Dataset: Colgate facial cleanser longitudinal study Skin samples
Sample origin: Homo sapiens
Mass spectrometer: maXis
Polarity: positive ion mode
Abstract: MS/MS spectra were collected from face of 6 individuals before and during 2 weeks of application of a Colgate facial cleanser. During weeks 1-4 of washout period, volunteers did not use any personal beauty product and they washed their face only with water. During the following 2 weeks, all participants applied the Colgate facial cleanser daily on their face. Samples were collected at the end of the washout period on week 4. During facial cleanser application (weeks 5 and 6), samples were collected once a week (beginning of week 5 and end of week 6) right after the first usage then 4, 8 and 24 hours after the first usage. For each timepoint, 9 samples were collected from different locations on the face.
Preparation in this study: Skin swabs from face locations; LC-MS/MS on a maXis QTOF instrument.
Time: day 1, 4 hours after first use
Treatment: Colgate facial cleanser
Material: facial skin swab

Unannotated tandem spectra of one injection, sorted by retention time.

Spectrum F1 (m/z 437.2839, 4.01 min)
mz,intensity
117.0922,11
137.0604,8
184.0759,10
187.1227,8
189.0924,7
191.1135,9
199.1318,7
211.1334,11
213.1585,7
221.0885,7
229.1449,8
251.1182,9
265.1008,9
300.1765,10
375.1855,11
418.2776,8
419.2927,9
420.2670,9
420.3164,11
435.2373,42
435.2755,24
437.2885,100

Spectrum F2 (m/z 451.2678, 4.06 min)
mz,intensity
134.0970,9
178.0764,15
178.1177,9
199.0709,10
221.1975,8
251.1246,8
253.1272,9
265.1065,8
279.2036,8
283.0174,9
283.1630,15
291.1750,9
309.1505,9
335.1811,23
393.2243,16
397.2425,9
414.2330,13
432.3523,9
434.2146,9
449.2365,19
449.2828,16
451.2695,100

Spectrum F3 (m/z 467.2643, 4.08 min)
mz,intensity
101.0699,12
110.1038,10
171.1140,9
174.0721,12
184.0711,9
195.1723,9
197.1217,9
215.1437,11
219.1207,9
221.1504,10
240.1725,10
250.1290,10
251.1286,20
253.0496,10
283.1698,11
293.2089,16
407.2563,10
409.2376,15
465.1075,9
465.2393,25
465.2728,19
467.2712,100

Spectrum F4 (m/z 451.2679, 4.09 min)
mz,intensity
90.0575,10
110.0716,9
133.0867,27
135.0871,9
161.0984,13
181.0862,8
221.1389,10
227.1280,9
235.0887,9
291.1098,7
303.1753,7
309.1696,18
335.1851,11
349.1973,8
377.2019,7
415.2465,8
420.2305,8
432.2602,7
433.2527,8
449.2406,21
449.2876,7
451.2629,100

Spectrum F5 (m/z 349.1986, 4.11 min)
mz,intensity
95.0468,20
97.0602,21
97.0998,32
134.1012,29
151.1107,17
179.1060,15
189.1367,29
197.1359,39
258.1953,21
263.1270,18
284.1350,20
293.2029,23
301.0707,15
313.2069,23
315.1001,17
327.1669,26
330.1697,15
330.2733,22
333.1880,17
347.1798,37
347.2717,22
349.1946,100

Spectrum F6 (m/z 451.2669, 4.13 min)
mz,intensity
121.1006,12
167.0676,12
168.1066,17
173.0957,32
183.1265,13
197.1217,14
207.0692,14
219.0999,12
233.1158,13
243.1477,13
254.9724,15
309.1657,24
317.2072,16
335.1798,13
336.1913,12
348.1063,14
371.1144,13
394.2263,17
432.2527,12
433.2606,14
449.2562,49
451.2651,100

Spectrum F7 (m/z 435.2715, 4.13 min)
mz,intensity
105.0681,15
133.0968,13
163.0753,10
167.0724,10
201.0531,7
208.0782,7
220.1162,10
225.1132,8
233.0647,10
257.1624,7
261.1102,17
265.1125,7
273.1124,8
277.1398,7
303.1666,7
319.1385,7
363.2009,13
370.1900,9
397.2170,13
413.0902,8
433.2458,15
435.2728,100

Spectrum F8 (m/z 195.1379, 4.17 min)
mz,intensity
79.0600,12
81.0673,6
91.0551,17
91.0729,7
93.0679,22
94.0016,5
95.0485,8
95.0888,3
101.0601,8
107.0871,16
120.9958,8
121.0994,9
122.1027,6
131.0824,16
135.1128,10
149.1341,22
151.0938,7
159.1223,26
177.1231,28
195.1400,100

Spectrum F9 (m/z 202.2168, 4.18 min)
mz,intensity
185.1447,10
202.2157,100

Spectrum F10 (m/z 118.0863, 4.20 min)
mz,intensity
117.0690,6
118.0859,100
118.1217,12
118.2362,10
118.2902,5

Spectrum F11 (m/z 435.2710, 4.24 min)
mz,intensity
95.0466,7
139.0528,7
155.1031,9
165.0847,8
167.0679,16
181.0470,13
205.1163,10
233.0695,8
235.0917,13
235.1306,17
237.1649,12
261.1667,7
291.0450,9
293.2095,9
313.1911,8
376.2216,11
377.1489,7
401.2191,7
417.2653,8
418.2641,10
433.2300,19
435.2671,100

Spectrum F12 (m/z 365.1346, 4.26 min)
mz,intensity
105.0676,13
121.0539,14
143.1083,11
167.0674,55
179.1035,16
206.1262,17
211.1421,13
221.1224,16
245.1341,12
247.0841,19
268.1272,17
285.1786,10
313.2100,10
318.0738,12
323.1860,10
327.2562,10
330.1848,14
339.2291,19
347.2535,11
349.2422,9
363.2160,57
365.1398,100

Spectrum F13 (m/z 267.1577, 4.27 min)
mz,intensity
109.0635,10
113.0954,15
123.0758,3
135.1186,12
159.1137,11
189.0860,10
192.0877,22
208.0195,11
208.1150,13
250.1605,4
251.2252,8
267.1555,100

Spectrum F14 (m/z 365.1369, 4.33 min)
mz,intensity
95.0884,45
99.0412,47
145.1021,42
167.0670,62
175.1158,49
184.0686,32
187.1085,47
199.0103,88
221.1306,100
231.1405,57
243.0915,47
277.1391,77
284.1321,46
285.1673,51
317.1410,58
319.1723,52
328.1741,53
333.1714,52
345.2516,68
361.9757,26
363.1772,37
363.2129,35

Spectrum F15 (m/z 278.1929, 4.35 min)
mz,intensity
117.0631,7
120.0776,20
133.1043,21
153.0656,16
161.1300,15
163.1137,19
176.1134,29
181.1042,19
197.1536,10
205.1032,20
217.1426,11
218.1026,21
224.1456,17
225.1550,9
233.1325,47
241.2007,16
243.1595,16
256.1324,12
259.1708,18
260.1789,9
261.1915,20
278.1920,100

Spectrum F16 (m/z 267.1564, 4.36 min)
mz,intensity
109.0624,21
111.0473,23
122.0690,40
164.1446,33
168.1081,15
173.1302,28
177.1102,19
189.0889,21
209.1102,6
209.1547,38
227.0356,20
231.1713,16
249.1399,24
250.1793,30
251.2197,15
265.1491,20
267.1538,100

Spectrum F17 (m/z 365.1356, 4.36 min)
mz,intensity
141.0890,19
145.0987,19
147.0778,19
163.0721,16
167.0692,37
207.1438,12
217.1926,22
239.0331,16
243.0911,4
254.1169,13
261.0757,3
277.0268,13
291.2004,23
317.0855,9
324.1583,13
345.2430,13
346.9847,10
349.2043,15
363.1831,30
365.1350,100

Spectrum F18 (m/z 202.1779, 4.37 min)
mz,intensity
85.0630,13
139.0751,11
155.1423,11
157.0807,11
174.1792,14
175.0986,15
183.1378,35
184.1718,28
187.1318,16
189.1120,62
197.0548,13
202.1788,100

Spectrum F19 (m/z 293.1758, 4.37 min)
mz,intensity
95.0826,100
97.1003,69
107.0661,48
115.0791,63
147.1141,53
165.1247,61
169.0822,63
177.1585,35
205.0870,41
219.1077,31
235.1262,60
239.1741,78
249.1826,70
251.1225,41
257.0866,83
257.1494,45
257.1984,36
275.1699,40
275.2055,28

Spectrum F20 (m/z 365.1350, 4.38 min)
mz,intensity
91.0508,19
137.0947,23
149.0600,16
161.0926,13
167.0689,59
173.0929,13
177.1259,21
187.1063,19
190.1570,14
196.0674,25
197.0822,13
209.0847,20
238.1697,21
283.1667,16
301.1007,16
329.2063,12
335.2225,23
341.1576,15
348.1213,19
363.1746,20
363.2208,16
365.1317,100

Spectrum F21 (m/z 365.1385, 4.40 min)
mz,intensity
132.1021,6
159.1199,6
167.0721,19
187.0226,5
192.0685,5
206.0930,7
211.0707,6
229.1911,5
233.1845,6
235.0918,6
257.1738,5
299.1974,7
303.2488,5
315.2171,5
318.2173,6
326.0139,6
326.1963,7
343.1703,7
345.2513,5
346.2057,5
363.2131,10
365.1352,100

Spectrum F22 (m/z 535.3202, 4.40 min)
mz,intensity
89.0563,38
124.0847,20
161.0939,20
195.1376,19
227.1259,17
240.0835,17
250.1522,17
271.1255,21
287.1563,19
291.1652,20
292.1718,18
295.1503,40
327.1573,26
335.1913,18
371.1130,21
377.2186,21
445.2609,20
486.2982,20
515.3329,17
517.2724,17
533.3050,89
535.3224,100

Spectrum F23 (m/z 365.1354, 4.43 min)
mz,intensity
105.0684,12
128.0588,12
133.0831,11
137.0592,14
169.0519,12
171.1175,9
173.0950,11
177.1299,14
198.0706,13
203.1425,12
249.1396,13
271.8985,11
276.0797,10
283.1504,10
306.1772,10
336.8960,11
342.1806,14
345.1418,16
347.2188,12
363.1819,9
363.2109,11
365.1347,100

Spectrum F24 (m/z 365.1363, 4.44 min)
mz,intensity
109.1005,7
145.0969,9
160.1979,2
165.0663,7
167.0614,8
181.0845,5
183.0914,7
243.1013,6
257.1860,2
273.1917,6
291.1921,7
298.1840,6
329.2081,9
331.1342,3
333.1282,6
347.2156,7
349.2012,7
363.2116,14
363.2619,5
365.1385,100

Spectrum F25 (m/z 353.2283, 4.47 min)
mz,intensity
96.0566,26
99.0785,36
139.1139,22
167.0696,27
187.0688,22
194.1281,33
213.1159,18
223.1490,27
249.1803,29
261.1278,20
265.0690,22
265.1385,22
273.2184,26
297.2028,21
305.1781,21
319.1586,20
333.1735,19
333.2441,20
351.2150,73
353.2320,100

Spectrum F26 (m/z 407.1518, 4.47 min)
mz,intensity
95.0488,18
137.0949,17
147.1129,21
165.1199,28
181.1194,24
201.1518,24
205.1183,17
210.1359,16
215.1267,23
221.0705,19
238.0545,24
251.2029,28
261.1436,17
264.2068,18
265.1154,17
277.1305,20
335.2561,15
346.2689,19
366.3212,23
389.2766,20
405.1881,17
407.1526,100

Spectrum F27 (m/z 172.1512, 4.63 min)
mz,intensity
100.0724,7
114.0887,54
126.0827,14
128.1095,100
129.1091,7
140.1107,11
142.1218,80
143.1283,35
156.1318,19
157.1462,18
168.1414,21
170.1573,24
172.1505,30

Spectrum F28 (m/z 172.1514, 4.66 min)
mz,intensity
97.0663,18
100.0712,14
111.0831,13
114.0925,16
128.1068,100
129.1087,19
142.1257,40
154.1255,9
155.1301,24

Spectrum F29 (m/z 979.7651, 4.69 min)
mz,intensity
128.0653,2
195.1058,2
207.0890,2
234.0605,1
240.2014,2
240.2307,100
241.2334,12
242.0539,1
281.1789,1
307.2815,1
339.1436,1
343.2980,37
344.2997,7
345.2921,2
365.2766,3
434.2654,1
513.3269,1
615.3736,1
657.3730,2
685.5798,33
686.5895,17
687.5825,2

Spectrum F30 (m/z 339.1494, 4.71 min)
mz,intensity
97.1035,10
101.0212,13
111.1179,5
125.1307,9
134.9776,9
141.1660,6
180.9820,24
184.0780,9
192.1071,6
198.9893,100
199.9958,5
200.9858,11
208.0968,5
210.1025,7
221.1175,11
240.2273,10
246.1391,4
265.1818,5
275.2459,5
281.2135,5
302.1911,4
337.1057,14

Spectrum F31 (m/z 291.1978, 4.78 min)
mz,intensity
137.1337,32
169.0825,14
175.1031,13
231.0928,16
241.1702,4
245.1842,13
267.1606,23
273.1910,100
273.8477,4
274.1793,7

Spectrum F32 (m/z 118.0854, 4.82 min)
mz,intensity
77.0049,16
118.0875,100

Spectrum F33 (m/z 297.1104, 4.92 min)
mz,intensity
95.0870,17
123.0818,24
138.0968,22
165.0982,28
165.1203,21
175.1452,32
177.1590,50
185.1497,16
237.1106,17
253.1866,16
257.2471,15
259.1632,38
262.2237,20
265.1736,17
265.2541,33
277.1796,44
278.2170,35
297.1075,100

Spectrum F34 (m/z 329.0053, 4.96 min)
mz,intensity
98.9844,100
99.0552,9
119.0821,12
129.0688,12
130.0471,21
163.0730,10
174.9897,36
176.9907,44
190.9485,11
195.1725,13
208.0574,8
208.1231,14
216.0132,10
235.2077,8
251.0014,42
251.2124,13
252.9949,62
265.2151,7
267.1705,10
269.1551,13
327.0112,11
327.2187,7

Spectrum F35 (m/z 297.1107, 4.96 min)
mz,intensity
83.0842,22
91.0568,29
96.0443,23
121.1025,42
144.9423,29
155.1062,31
165.1295,31
177.1615,22
185.1504,22
187.1701,21
195.1356,28
199.0787,25
231.1363,19
233.2292,19
255.2323,33
257.2479,64
262.2524,18
279.1952,32
287.1066,21
295.1781,25
295.2197,16
297.1071,100

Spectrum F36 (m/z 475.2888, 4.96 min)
mz,intensity
99.0469,2
107.0879,2
119.0840,2
120.0801,2
124.0876,2
137.0958,2
155.1483,2
161.1359,2
181.1321,2
209.1156,3
289.1387,3
312.1656,2
332.1560,2
335.1883,2
336.1430,3
345.1990,3
384.0834,2
414.2867,3
417.0932,3
423.2870,2
457.2893,4
475.2871,100

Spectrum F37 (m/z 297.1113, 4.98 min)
mz,intensity
87.9387,6
97.1084,12
119.0744,10
135.1159,8
145.0961,12
150.1362,9
167.1025,20
195.0997,10
204.0092,6
209.1578,13
251.2556,7
257.2450,17
260.2531,11
274.2598,8
278.2271,9
279.2276,16
280.2660,100
281.1760,7
281.2164,9
281.2622,18
281.2851,9
295.1769,6

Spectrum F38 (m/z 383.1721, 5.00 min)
mz,intensity
99.0438,4
111.0826,5
119.0817,5
132.0723,4
137.0948,4
141.1605,4
143.0321,5
145.0495,19
179.0033,4
183.1065,3
215.1277,7
225.0057,100
243.0181,19
263.2257,4
285.2069,3
320.2913,3
326.0209,3
341.1191,3
360.1599,4
360.2789,4
365.2239,4
381.2614,6

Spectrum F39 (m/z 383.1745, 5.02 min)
mz,intensity
143.0302,40
145.0961,25
147.0757,19
177.1187,27
197.1204,21
198.9910,21
204.1980,23
215.1276,23
216.1336,19
217.0037,25
225.0080,98
226.0133,40
243.0204,100
275.2238,21
276.1979,19
307.2064,24
320.2260,22
321.1523,19
347.2546,18
365.2733,31
377.1898,18
381.2045,18

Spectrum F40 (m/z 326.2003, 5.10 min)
mz,intensity
99.0444,22
131.1059,24
139.0131,10
149.1290,18
173.1255,19
183.0982,13
183.1722,100
184.1793,13
201.1186,16
201.1859,23
206.1638,9
209.1169,10
215.1791,11
219.1931,11
247.2340,8
249.2219,13
251.0014,16
258.1218,11
281.2406,18
285.2807,24
293.2231,8
324.0112,20

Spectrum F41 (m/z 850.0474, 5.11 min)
mz,intensity
232.9212,3
248.9226,3
254.1615,2
256.9637,2
262.9366,2
319.9275,4
324.9339,3
339.9434,4
359.9474,4
431.9467,2
451.9474,2
523.9495,3
543.9551,5
563.9766,3
583.9655,3
655.9762,6
675.9828,11
676.9874,3
808.0012,100
809.0067,20
809.9987,4
850.0483,36

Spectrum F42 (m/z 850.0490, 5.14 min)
mz,intensity
227.9230,4
245.9413,4
248.9227,3
299.9233,3
319.9362,2
320.9227,3
337.9487,3
359.9420,3
431.9436,5
451.9666,2
523.9539,3
543.9648,3
563.9670,5
564.9713,2
583.9799,3
655.9782,3
656.9836,3
675.9860,13
808.0029,100
809.0084,19
810.0087,3
850.0436,40

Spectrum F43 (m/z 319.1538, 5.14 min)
mz,intensity
99.1128,4
104.0703,10
122.0809,2
125.1326,4
151.0944,3
151.1082,5
159.1055,7
179.0780,12
197.2303,4
207.1013,3
207.1138,3
222.1515,2
227.1983,5
235.1221,3
239.1989,100
240.1408,2
240.1990,18
277.1823,4
280.2185,3
283.2170,3
295.1937,3
299.2002,3

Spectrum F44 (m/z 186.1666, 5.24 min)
mz,intensity
99.0805,30
100.0757,14
110.0595,22
111.0784,21
114.0865,18
114.9759,11
128.1107,28
129.1094,13
142.1210,98
155.1008,14
156.1378,35
161.9883,13
167.0999,21
168.1413,39
170.1478,17
182.1591,16
184.1653,17
186.1656,100

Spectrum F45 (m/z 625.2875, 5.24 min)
mz,intensity
91.0518,12
101.0910,12
207.1205,8
230.2484,8
289.9433,9
290.9543,10
337.1063,9
350.9681,8
437.1884,9
445.3091,30
446.3156,13
456.0022,12
459.6630,11
499.3115,9
527.3242,33
545.3464,13
546.3382,8
564.2717,12
575.2943,11
622.0311,100
623.0426,22
625.2894,76

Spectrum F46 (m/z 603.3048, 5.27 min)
mz,intensity
99.1143,31
117.0916,40
125.0907,37
177.1063,51
212.1022,36
221.1448,37
225.0048,95
229.2140,51
269.2660,55
273.2426,100
277.1375,32
283.1840,32
297.1859,39
327.1292,32
357.0822,70
371.3224,60
372.3202,51
423.3372,55
491.3062,33
530.3947,37
567.3503,34
603.3036,63

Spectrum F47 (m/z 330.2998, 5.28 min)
mz,intensity
93.0715,14
94.0729,16
99.0453,16
104.0755,19
106.0473,16
149.0612,18
173.1280,18
195.1377,13
207.1264,23
212.2173,19
226.0638,16
228.2360,16
264.2691,19
265.2715,46
291.1614,17
294.2751,100
295.1586,17
295.2253,22
295.2798,28
312.2817,41
313.2337,21
313.2944,13

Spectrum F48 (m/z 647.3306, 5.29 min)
mz,intensity
133.0853,11
141.1614,15
143.0321,18
185.1882,11
206.9924,21
225.0044,100
229.2147,35
239.1518,11
251.0228,17
268.2596,11
273.2440,21
274.2520,11
313.0546,15
327.2082,16
335.2209,13
357.0840,44
401.1207,16
467.3578,40
468.3615,23
507.1716,27
603.2806,14
647.3297,62

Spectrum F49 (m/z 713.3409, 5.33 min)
mz,intensity
114.0911,4
177.0558,7
259.1284,6
261.1493,4
261.2354,5
335.1678,4
354.2445,4
375.1984,4
387.1642,8
397.2433,4
437.2087,5
493.2289,4
533.3649,82
534.3773,16
535.3753,12
615.3713,77
616.3751,24
617.3766,9
633.3889,20
634.3956,6
637.3760,5
713.3368,100

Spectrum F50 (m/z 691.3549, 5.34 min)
mz,intensity
143.0361,37
145.0488,16
159.1125,16
199.0015,17
206.9978,32
221.1371,23
225.0067,100
229.2138,69
244.2242,24
273.2408,35
313.0509,20
357.0827,44
371.2239,24
371.2735,16
375.0887,21
401.1079,20
511.3869,72
512.3808,29
551.2113,26
647.3073,45
689.4208,30
691.3566,72

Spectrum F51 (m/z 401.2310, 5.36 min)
mz,intensity
85.0253,10
89.0571,17
93.0659,8
107.0702,82
151.1019,16
187.0261,43
205.1198,11
231.0518,7
261.2409,100
262.2439,15
263.1599,9
299.1388,9
305.2583,14
305.2898,7
319.2804,9
341.1961,84
342.2066,13
351.1442,10
379.1783,8
381.2587,8
384.3129,9
397.1952,9

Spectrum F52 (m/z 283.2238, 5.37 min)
mz,intensity
93.0691,9
95.0882,6
99.0441,10
109.1027,6
121.1045,9
126.0956,9
153.1290,7
157.0973,4
168.1158,6
181.1967,6
191.1797,8
196.1017,2
225.2197,5
240.2311,2
251.2393,5
253.1699,3
264.1996,10
265.2515,8
283.2235,100

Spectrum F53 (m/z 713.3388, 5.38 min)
mz,intensity
89.0633,5
99.0827,6
123.0779,5
125.0956,5
167.0995,5
219.0821,5
289.1416,6
351.2276,5
369.2680,5
385.1613,6
389.1696,5
395.2107,6
533.3701,66
534.3672,9
535.3674,8
588.3863,5
615.3743,77
616.3718,22
633.3819,13
634.3864,10
711.4296,6
713.3411,100

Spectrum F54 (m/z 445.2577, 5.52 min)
mz,intensity
80.0453,4
89.0573,6
124.1003,4
133.0864,12
141.1664,5
149.0989,4
151.0959,15
195.1245,5
201.1557,4
203.1421,5
209.0458,4
231.0520,5
255.1981,4
305.2682,100
306.2672,20
315.1335,4
322.3076,4
349.2933,7
350.3018,4
351.1491,13
374.1663,5
425.1994,4

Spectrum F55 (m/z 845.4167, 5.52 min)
mz,intensity
95.0807,9
115.0557,9
299.1130,9
321.9473,10
338.1161,9
359.1850,18
385.2775,11
429.1908,14
459.7001,8
655.9904,12
665.4440,71
666.4484,25
667.4559,22
675.9884,13
747.4498,72
748.4584,25
749.4742,14
765.4440,20
766.4420,9
808.0020,69
843.4854,14
845.4116,100

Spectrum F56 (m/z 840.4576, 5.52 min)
mz,intensity
167.0385,29
177.0554,47
177.1159,50
199.1115,38
221.1346,28
225.0047,100
226.0044,52
274.2397,30
278.2844,35
295.0408,46
296.2331,32
327.2426,51
371.2378,38
373.2712,33
385.3551,28
393.2298,29
407.2118,51
423.2403,38
497.2270,32
747.4518,37
793.3727,33
837.3762,37

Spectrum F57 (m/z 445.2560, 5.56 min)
mz,intensity
123.0997,5
143.0703,8
145.0503,6
151.0965,22
153.0925,9
176.1460,6
182.1227,5
193.1964,5
195.1207,9
217.1620,5
221.1213,5
225.0029,6
305.2704,100
306.2710,25
349.2942,23
350.3009,7
351.3078,7
366.3198,7
385.2199,6
400.2632,5
413.0158,5
443.2866,7

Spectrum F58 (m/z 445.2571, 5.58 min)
mz,intensity
91.0661,5
122.0832,3
124.9886,5
151.0990,6
195.1161,10
231.0553,4
233.0565,6
237.1786,4
254.1883,4
288.2155,4
293.2214,4
305.2693,100
306.2713,22
307.2709,7
333.2626,4
349.2930,14
362.2393,4
363.3428,4
385.2274,9
407.1896,5
425.2910,4
428.1892,4

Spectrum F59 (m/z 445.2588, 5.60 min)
mz,intensity
85.0978,8
89.0561,11
133.0867,5
151.0982,17
152.1032,5
177.1158,6
185.1846,5
195.1030,4
195.1214,11
305.1714,6
305.2693,100
306.2741,44
307.2691,6
349.2941,61
350.2961,13
351.2933,5
353.2789,6
366.3188,13
367.3213,10
379.1866,6
397.3091,4
425.2927,6

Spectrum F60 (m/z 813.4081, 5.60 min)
mz,intensity
151.0773,3
282.2811,4
298.0852,2
300.2816,5
320.1788,3
327.2523,40
328.2573,9
329.2561,4
371.2748,4
407.2175,3
409.2102,3
413.2101,3
429.1894,100
430.1918,8
431.1934,6
473.2108,3
696.4123,3
729.9604,3
731.4499,3
733.4494,20
734.4443,7
736.4410,2
